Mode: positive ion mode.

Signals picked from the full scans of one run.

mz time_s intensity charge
529.3 3823 1.3e6 -
549.4 3823 1.0e6 1
563.5 3823 7.4e5 -
587.3 3823 7.3e5 -
566.7 3823 6.3e5 -
843.3 3823 5.5e5 1
604.3 3823 5.4e5 -
594.4 3825 7.1e5 -
600.7 3825 6.0e5 -
584.7 3825 5.1e5 -
632.4 3825 4.7e5 -
593.2 3825 4.3e5 -
613.9 3828 6.1e5 -
617.5 3828 6.1e5 -
580.6 3828 5.5e5 -
421.9 3828 5.2e5 -
592.3 3828 5.0e5 -
622.9 3828 4.9e5 -
558.5 3828 4.6e5 1
768.3 3828 4.5e5 -
772.7 3828 4.4e5 -
591.3 3828 4.2e5 -
543.8 3831 3.0e7 -
561.4 3831 5.3e6 1
841.3 3831 7.8e5 1
615.4 3831 5.4e5 -
618.8 3831 4.9e5 -
450.1 3831 4.4e5 -
581.9 3831 4.4e5 -
524.3 3831 4.3e5 -
814.8 3834 5.6e6 1
633.7 3834 4.3e5 -
766.8 3836 3.3e6 -
586.8 3836 9.4e5 -
601.2 3836 5.4e5 -
582.8 3836 5.2e5 -
841.0 3836 5.1e5 -
584.9 3836 4.9e5 -
864.3 3836 4.8e5 -
618.3 3836 4.3e5 -
767.3 3839 2.1e6 -
599.7 3839 9.4e5 -
518.3 3839 5.2e5 -
545.9 3839 4.6e5 -
514.0 3839 4.5e5 -
561.2 3841 4.4e6 -
421.3 3841 1.4e6 -
607.2 3841 6.2e5 -
567.7 3841 5.5e5 1
586.0 3841 5.4e5 -
595.3 3841 4.8e5 -
614.8 3844 5.8e5 -
865.3 3844 5.5e5 -
628.9 3844 5.0e5 -
634.2 3844 4.9e5 -
793.3 3844 4.4e5 -
598.7 3844 4.3e5 -
815.4 3847 3.8e6 -
593.6 3847 4.7e5 -
541.8 3847 4.4e5 -
841.8 3850 5.7e5 1
651.6 3850 5.3e5 -
556.3 3852 8.5e5 -
530.2 3852 6.7e5 -
604.8 3852 4.4e5 -
545.4 3855 8.7e5 -
599.6 3855 6.9e5 -
422.1 3855 6.0e5 -
594.4 3855 5.1e5 -
581.9 3855 4.6e5 -
816.3 3857 6.1e5 -
605.8 3860 5.1e5 1
656.6 3862 4.7e5 -
548.7 3868 5.2e5 -
637.9 3868 4.3e5 -
594.8 3871 5.5e5 -
596.6 3871 4.7e5 -
841.3 3879 6.2e5 1
452.2 3882 4.7e5 -
600.0 3887 7.6e5 -
614.4 3898 4.6e5 -
561.7 3915 2.1e6 -
556.0 3917 4.9e5 -
445.5 3920 4.3e5 -
562.9 3928 8.0e5 -
543.4 3934 4.9e6 -
737.9 3936 3.6e6 -
557.3 3947 8.0e5 -
590.6 3947 4.6e5 -
738.3 3950 1.2e7 -
755.9 3950 1.7e6 1
1106.1 3950 5.5e5 -
558.0 3950 5.3e5 1
584.8 3950 4.7e5 -
567.2 3953 1.8e6 1
1106.9 3953 9.8e5 -
580.6 3953 4.5e5 -
581.9 3955 6.9e5 -
1107.3 3963 5.5e5 -
744.7 3966 5.4e5 -
625.9 3969 1.1e6 1
585.4 3969 6.0e5 -
625.6 3973 1.1e6 -
753.2 3976 5.7e5 -
781.3 3976 5.5e5 -
586.0 3976 5.2e5 -
738.9 3978 1.2e6 -
781.7 3978 1.2e6 1
756.5 3978 5.8e5 -
761.6 3978 4.8e5 -
782.1 3981 6.5e5 1
752.8 3984 7.7e5 1
742.3 3987 7.4e5 -
626.6 3987 4.9e5 -
743.0 3989 5.9e6 -
794.7 3989 4.4e5 -
627.8 3992 4.6e5 -
1113.3 3992 4.3e5 1
570.7 3995 8.7e5 -
760.4 3998 6.1e5 -
747.4 4000 9.5e5 -
502.4 4000 5.1e5 -
748.2 4009 6.1e5 -
747.8 4014 8.7e5 -
572.9 4035 6.8e5 1
616.7 4038 9.6e5 -
615.9 4106 7.3e5 -
471.4 4106 6.7e5 -
616.1 4112 1.2e6 -
552.8 4112 7.7e5 1
781.7 4117 5.1e5 1
781.1 4123 1.0e6 -
585.7 4126 2.3e6 -
586.2 4129 4.6e6 -
780.8 4129 7.2e5 -
747.8 4134 7.5e5 -
785.8 4155 5.7e5 -
589.7 4157 2.9e6 -
764.7 4168 5.4e6 -
543.4 4170 1.4e6 1
527.7 4170 1.4e6 -
528.9 4170 8.7e5 1
791.2 4170 5.4e5 -
787.7 4173 2.2e6 1
543.9 4173 6.2e5 -
537.6 4175 1.2e6 1
758.7 4175 9.2e5 -
575.7 4175 6.1e5 -
601.7 4175 4.7e5 -
584.3 4175 4.6e5 -
639.1 4175 4.6e5 -
779.0 4178 2.1e6 1
520.4 4178 1.9e6 -
399.8 4178 7.8e5 -
552.7 4178 7.0e5 -
580.8 4178 6.6e5 -
563.9 4178 6.6e5 -
551.5 4178 6.0e5 -
666.0 4178 5.5e5 -
407.8 4178 4.8e5 -
609.0 4178 4.5e5 -
751.2 4180 4.6e7 1
514.0 4180 1.7e6 1
1499.8 4180 1.0e6 1
556.3 4180 9.2e5 -
1017.8 4180 8.1e5 -
580.1 4180 7.8e5 -
541.6 4180 6.0e5 -
567.5 4180 5.6e5 -
598.5 4180 5.5e5 -
1016.7 4180 5.3e5 -
576.2 4180 5.3e5 -
561.5 4180 5.1e5 -
589.0 4180 4.9e5 -
683.7 4180 4.7e5 -
573.0 4180 4.7e5 -
604.7 4180 4.5e5 -
625.9 4180 4.4e5 1
750.7 4183 4.4e7 -
777.6 4183 2.5e6 -
518.0 4183 1.5e6 -
559.2 4183 5.9e5 -
585.3 4183 5.3e5 -
678.7 4183 4.9e5 1
622.7 4183 4.4e5 -
398.8 4186 1.3e6 -
558.2 4186 9.7e5 -
537.3 4186 6.9e5 -
385.5 4186 6.9e5 -
646.1 4186 6.0e5 -
595.2 4186 5.4e5 1
769.7 4186 5.3e5 -
642.5 4186 4.9e5 -
536.0 4186 4.7e5 -
590.5 4189 1.1e6 1
1018.7 4189 6.8e5 -
562.1 4189 6.4e5 -
805.9 4189 4.8e5 -
778.2 4192 1.4e6 -
611.2 4192 6.4e5 1
